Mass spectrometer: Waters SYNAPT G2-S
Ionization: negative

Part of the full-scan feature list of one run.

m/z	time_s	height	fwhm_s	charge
237.9058	7	1.6e2	2	-
654.8417	7	1.6e2	4	-
307.8558	7	1.1e2	2	-
290.9473	7	5.9e2	2	-
358.9340	7	3.3e2	3	-
234.8706	7	2.8e2	2	-
254.9142	7	2.2e2	3	-
154.9481	7	1.8e2	2	-
521.9126	7	1.8e2	2	-
442.8917	7	1.8e2	5	-
279.8564	7	1.6e2	3	-
298.9423	8	2.2e2	3	-
260.9313	8	2.0e2	3	-
604.8228	8	1.3e2	3	-
172.9573	8	1.2e2	7	-
360.9726	8	4.8e2	2	-
132.8682	8	3.7e2	4	-
260.9160	8	3.6e2	3	-
228.9589	8	3.3e2	3	-
444.8749	8	3.2e2	2	-
196.9064	8	2.4e2	3	-
456.8597	8	1.4e2	4	-
630.8829	8	2.2e2	5	-
478.8443	8	1.9e2	3	-
114.9893	8	1.7e2	2	-
340.8678	8	1.5e2	3	-
596.8100	8	3.0e2	3	-
240.9289	8	1.9e2	5	-
524.8475	8	1.4e2	4	-
164.9567	8	1.3e2	2	-
292.8920	8	1.2e2	2	-
552.8670	8	1.1e2	2	-
426.9207	9	5.0e2	5	-
178.9488	9	2.5e2	3	-
322.9058	9	2.4e2	2	-
235.9070	9	1.7e2	3	-
475.8316	9	1.4e2	4	-
518.8643	9	2.3e2	9	-
235.9237	9	1.5e2	2	-
672.8552	9	1.2e2	3	-
175.9599	9	2.8e2	3	-
518.8709	9	2.0e2	2	-
407.8452	9	1.4e2	2	-
196.9036	10	3.5e2	4	-
144.9587	10	2.3e2	2	-
226.9101	10	1.8e2	1	-
134.9875	10	1.7e2	6	-
240.8703	10	4.1e2	4	-
320.8871	10	3.5e2	2	-
666.8398	10	2.3e2	4	-
398.8844	10	2.2e2	4	-
524.8827	10	2.1e2	3	-
188.9477	10	1.5e2	2	-
322.8854	10	1.5e2	3	-
326.8632	10	1.2e2	2	-
228.9607	10	2.7e2	7	-
360.9137	10	2.4e2	3	-
397.8548	10	2.2e2	3	-
718.8521	10	2.0e2	6	-
399.8658	10	1.8e2	3	-
271.8750	10	1.7e2	2	-
480.8667	10	1.5e2	3	-
534.8431	11	3.9e2	2	-
504.8624	11	1.9e2	3	-
158.8926	11	1.7e2	2	-
164.9296	11	1.8e2	2	-
102.9571	11	4.2e2	1	-
390.8966	11	2.3e2	4	-
510.8800	11	2.3e2	3	-
237.8710	11	2.1e2	2	-
249.9643	11	1.8e2	1	-
148.9570	11	1.8e2	4	-
498.8242	11	1.6e2	4	-
542.8335	11	1.3e2	2	-
365.8867	11	3.6e2	2	-
600.8505	11	2.1e2	4	-
342.8700	11	1.8e2	3	-
230.9554	11	2.3e2	3	-
385.9364	11	2.2e2	2	-
280.9195	11	2.0e2	2	-
462.8769	12	2.8e2	7	-
330.8989	12	2.6e2	3	-
154.9471	12	2.6e2	1	-
186.8736	12	2.3e2	2	-
274.8819	12	1.8e2	3	-
422.9426	12	1.8e2	5	-
298.9428	12	1.7e2	1	-
508.8798	12	1.2e2	6	-
556.8795	12	2.5e2	2	-
536.8407	12	2.1e2	2	-
670.8153	12	2.1e2	2	-
530.8600	12	2.1e2	4	-
490.8259	12	2.0e2	3	-
161.8938	12	1.9e2	6	-
566.8110	12	1.8e2	2	-
376.9005	12	1.3e2	1	-
154.9741	12	1.2e2	3	-
786.8386	12	1.2e2	1	-
322.9119	12	4.5e2	12	-
332.8672	12	1.6e2	3	-
467.8532	12	1.4e2	3	-
464.8752	12	2.4e2	5	-
268.8672	12	2.0e2	1	-
188.9485	12	1.8e2	1	-
478.8434	12	1.6e2	3	-
234.9328	12	1.6e2	1	-
164.9570	12	1.5e2	5	-
243.8798	12	4.8e2	6	-
224.9388	12	2.6e2	5	-
254.9150	12	2.0e2	1	-
379.9198	12	1.5e2	2	-
502.8963	12	1.1e2	2	-
249.9625	12	2.9e2	4	-
195.9135	12	2.3e2	5	-
400.9054	12	1.7e2	2	-
468.8531	12	1.7e2	3	-
536.8819	12	1.4e2	4	-
564.9332	13	2.2e2	4	-
224.9993	13	2.1e2	1	-
376.8851	13	2.0e2	8	-
496.9450	13	1.9e2	7	-
307.8551	13	1.8e2	1	-
292.9254	13	1.7e2	5	-
458.8599	13	1.5e2	6	-
149.9069	13	1.4e2	3	-
292.9848	13	3.7e2	4	-
528.8222	13	2.9e2	6	-
390.8743	13	2.6e2	2	-
146.9234	13	2.3e2	6	-
206.9724	13	2.0e2	5	-
576.8583	13	1.7e2	2	-
521.9157	13	1.5e2	1	-
170.9436	13	1.5e2	2	-
152.9787	13	1.4e2	5	-
290.8852	13	2.4e2	4	-
195.9050	13	2.2e2	5	-
442.8891	13	1.8e2	4	-
113.9893	14	2.8e2	5	-
226.9121	14	2.0e2	4	-
392.8506	14	1.8e2	4	-
114.9888	14	1.5e2	5	-
132.9047	14	1.2e2	4	-
662.8331	14	1.1e2	3	-
480.8670	16	2.0e2	5	-
566.8049	16	1.9e2	4	-
274.8823	16	3.8e2	3	-
504.8620	16	1.8e2	4	-
164.8947	16	1.6e2	4	-
572.8512	16	1.3e2	4	-
238.8701	16	2.3e2	5	-
430.8378	16	2.2e2	3	-
254.9147	16	2.1e2	4	-
260.9165	16	2.1e2	6	-
158.8931	16	2.0e2	4	-
384.8824	16	1.6e2	6	-
444.8681	17	3.0e2	2	-
332.8786	17	2.5e2	2	-
366.9295	17	2.1e2	4	-
256.9532	17	1.9e2	8	-
521.9097	17	1.5e2	1	-
612.7862	17	1.5e2	4	-
232.9256	17	1.2e2	2	-
398.8828	17	3.1e2	1	-
296.6158	17	2.8e2	4	-
211.9068	17	2.7e2	4	-
670.8168	17	2.1e2	2	-
240.9292	17	2.1e2	2	-
194.9243	17	1.5e2	3	-
175.9594	17	4.1e2	2	-
397.8582	17	3.5e2	1	-
360.9715	17	3.5e2	5	-
456.8573	17	2.2e2	8	-
286.9691	17	2.1e2	2	-
578.8670	17	2.1e2	5	-
374.9065	17	2.0e2	5	-
298.9419	17	1.5e2	4	-
589.8988	17	1.4e2	4	-
321.8555	17	1.3e2	2	-
433.8715	17	1.2e2	4	-
692.8503	17	1.2e2	1	-
394.8836	17	3.5e2	2	-
339.8677	17	2.7e2	1	-
172.9766	17	2.7e2	3	-
453.9234	17	1.6e2	2	-
232.9143	17	1.4e2	1	-
134.9874	17	1.4e2	1	-
458.8870	17	1.3e2	1	-
530.8652	17	1.2e2	3	-
686.7726	17	1.1e2	2	-
598.8521	17	2.8e2	5	-
582.8727	17	2.6e2	4	-
475.8348	17	2.1e2	10	-
339.8609	17	2.0e2	2	-
136.8646	17	1.9e2	3	-
330.8945	17	1.6e2	1	-
526.8582	17	1.3e2	2	-
188.9503	18	2.0e2	1	-
236.8710	18	1.7e2	5	-
379.9194	18	1.5e2	1	-
342.8744	18	1.4e2	1	-
376.8775	18	1.1e2	1	-
164.9284	18	4.6e2	2	-
272.8826	18	4.2e2	2	-
306.9199	18	3.4e2	3	-
474.8520	18	2.4e2	3	-
468.8516	18	2.1e2	4	-
186.8751	18	2.0e2	3	-
180.9222	18	1.7e2	3	-
407.8482	18	1.6e2	7	-
346.0544	18	1.2e2	2	-
116.9287	18	5.3e2	10	-
368.8865	18	3.6e2	3	-
260.9148	18	2.8e2	2	-
624.8652	18	2.6e2	7	-
360.9762	18	2.6e2	3	-
148.9565	18	1.7e2	6	-
370.8939	18	1.7e2	2	-
324.8627	18	2.8e2	2	-
460.8369	18	2.6e2	3	-
248.9083	18	2.3e2	9	-
524.8426	18	2.1e2	3	-
226.9650	18	2.0e2	7	-
224.9383	18	1.9e2	2	-
392.8855	18	1.6e2	3	-
358.8768	18	2.1e2	2	-
359.8719	18	2.0e2	2	-
154.9591	18	2.0e2	4	-
316.8970	18	1.8e2	3	-
322.9039	18	1.7e2	3	-
601.8210	18	1.6e2	2	-
465.8450	18	1.6e2	3	-
654.8424	19	1.2e2	5	-
339.8672	19	3.1e2	7	-
224.9130	19	2.5e2	3	-
385.9362	19	2.2e2	9	-
237.8701	19	1.9e2	8	-
170.9435	19	1.7e2	3	-
156.8948	20	2.3e2	3	-
462.8769	20	2.2e2	7	-
464.8783	20	2.0e2	3	-
195.9046	20	1.9e2	4	-
412.8818	20	1.8e2	1	-
207.9314	20	1.8e2	3	-
718.8520	20	1.7e2	3	-
616.8367	20	1.5e2	2	-
406.8628	20	1.1e2	3	-
397.8628	20	2.1e2	2	-
564.9348	20	1.6e2	4	-
642.8377	20	1.3e2	2	-
450.8830	20	3.9e2	1	-
586.8528	20	2.9e2	3	-
172.9583	20	2.0e2	2	-
536.8402	20	2.0e2	1	-
300.9025	20	3.2e2	6	-
420.9028	20	3.2e2	1	-
238.8695	20	2.6e2	7	-
548.8556	20	1.9e2	5	-
612.7848	20	1.6e2	2	-
201.0389	20	1.4e2	3	-
342.8717	21	2.4e2	3	-
598.8517	21	2.0e2	2	-
616.8432	21	1.3e2	2	-
144.9584	21	1.1e2	2	-
420.9057	21	3.4e2	2	-
390.8966	21	3.4e2	6	-
400.8614	21	3.0e2	10	-
374.9056	21	2.5e2	3	-
206.9727	21	2.1e2	7	-
518.8667	21	2.0e2	6	-
388.8711	21	1.9e2	4	-
408.8199	21	1.7e2	2	-
292.9263	21	1.6e2	4	-
478.8428	21	1.4e2	2	-
656.8804	21	3.8e2	8	-
196.9217	21	2.0e2	1	-
456.9019	21	1.6e2	2	-
238.9312	22	4.6e2	10	-
360.9119	22	3.9e2	2	-
317.9501	22	3.5e2	3	-
168.9893	22	2.1e2	4	-
208.9603	22	1.8e2	2	-
512.8522	22	1.8e2	1	-
328.9032	22	5.0e2	2	-
148.8999	22	4.3e2	2	-
254.9167	22	3.9e2	2	-
562.8960	22	2.8e2	10	-
724.8665	22	2.6e2	9	-
430.8366	22	2.3e2	3	-
496.9473	22	2.1e2	2	-
180.8994	22	2.0e2	2	-
576.8593	22	1.8e2	1	-
402.8630	22	1.5e2	2	-
592.8708	22	1.5e2	2	-
530.8632	22	2.9e2	5	-
392.8473	22	2.3e2	5	-
298.9430	22	2.0e2	2	-
228.8917	22	1.7e2	4	-
533.8328	22	1.4e2	2	-
148.9192	22	1.2e2	2	-
242.8717	22	1.1e2	2	-
580.8399	22	1.1e2	2	-
358.8727	22	3.0e2	1	-
182.9542	22	2.7e2	4	-
496.8867	22	2.2e2	2	-
196.9037	22	2.1e2	4	-
178.9485	22	1.7e2	5	-
114.9894	22	1.7e2	2	-
594.8367	22	1.3e2	3	-
534.8393	22	4.8e2	12	-
556.8772	22	4.0e2	4	-
670.8103	22	3.0e2	2	-
216.9433	22	2.7e2	3	-
330.8981	22	2.6e2	4	-
332.8815	22	1.9e2	2	-
154.9471	22	1.8e2	5	-
596.8146	22	1.5e2	3	-
154.9739	22	1.3e2	2	-
582.8787	23	5.5e2	2	-
116.9287	23	5.0e2	10	-
376.8834	23	3.1e2	3	-
228.9599	23	2.4e2	6	-
324.9235	23	2.1e2	3	-
151.9235	23	1.7e2	7	-
514.2806	23	1.3e2	5	-
428.8998	23	1.2e2	3	-
452.8731	23	2.0e2	2	-
158.8936	23	2.0e2	3	-
148.9563	23	1.2e2	4	-
249.9632	23	2.9e2	6	-
146.9235	23	2.0e2	6	-
332.8754	23	2.9e2	5	-
488.8914	23	2.6e2	11	-
316.8921	23	2.5e2	3	-
630.8824	23	2.1e2	3	-
598.8459	23	1.9e2	2	-
286.9688	23	1.8e2	6	-
592.8333	23	1.6e2	3	-
322.8869	23	1.4e2	4	-
650.8701	23	2.7e2	2	-
453.9240	23	2.5e2	2	-
243.9470	23	2.2e2	3	-
422.8410	23	1.6e2	3	-
184.9499	23	3.6e2	2	-
650.8625	23	3.3e2	5	-
324.8627	23	2.9e2	4	-
274.8842	23	2.8e2	2	-
168.9896	23	2.2e2	4	-
666.8370	23	1.9e2	7	-
392.8506	23	1.8e2	3	-
329.8700	23	1.4e2	4	-
426.9217	24	5.6e2	7	-
365.8911	24	3.0e2	2	-
444.8676	24	2.2e2	3	-
433.8728	24	1.9e2	6	-
535.8370	24	1.5e2	3	-
96.9698	24	1.3e2	4	-
526.8601	24	1.3e2	2	-
582.8726	25	2.3e2	2	-
232.9175	25	1.6e2	3	-
379.9216	25	1.6e2	5	-
564.9365	25	1.4e2	2	-
236.8699	25	1.1e2	2	-
186.9382	25	3.2e2	3	-
496.9448	25	2.7e2	6	-
442.8923	25	2.1e2	4	-
464.8749	25	1.8e2	9	-
475.8369	25	1.8e2	4	-
172.9586	25	1.4e2	3	-
178.9769	25	3.8e2	2	-
533.8324	25	1.7e2	6	-
228.8947	25	1.7e2	1	-
207.9301	25	1.3e2	2	-
292.9857	25	3.8e2	9	-
237.8713	25	1.9e2	6	-
408.8201	25	1.6e2	4	-
102.9569	26	3.7e2	5	-
224.9985	26	2.7e2	2	-
317.9523	26	2.4e2	5	-
521.9101	26	2.2e2	2	-
512.8552	26	2.2e2	3	-
321.8565	26	1.8e2	4	-
222.9607	26	3.8e2	8	-
398.8862	26	2.4e2	2	-
465.8459	26	2.3e2	3	-
436.8778	26	2.1e2	6	-
480.8670	26	2.1e2	8	-
518.8648	26	1.8e2	2	-
536.8801	26	1.7e2	8	-
576.8602	26	1.5e2	2	-
239.9023	26	6.6e2	2	-
400.8702	26	2.6e2	2	-
385.9369	26	2.3e2	2	-
234.8715	26	1.8e2	4	-
306.9191	26	3.9e2	5	-
192.9284	26	3.7e2	2	-
359.8703	26	1.2e2	4	-
468.8517	27	1.9e2	8	-
412.8794	27	1.9e2	2	-
226.8762	27	1.8e2	7	-
136.8629	27	1.6e2	6	-
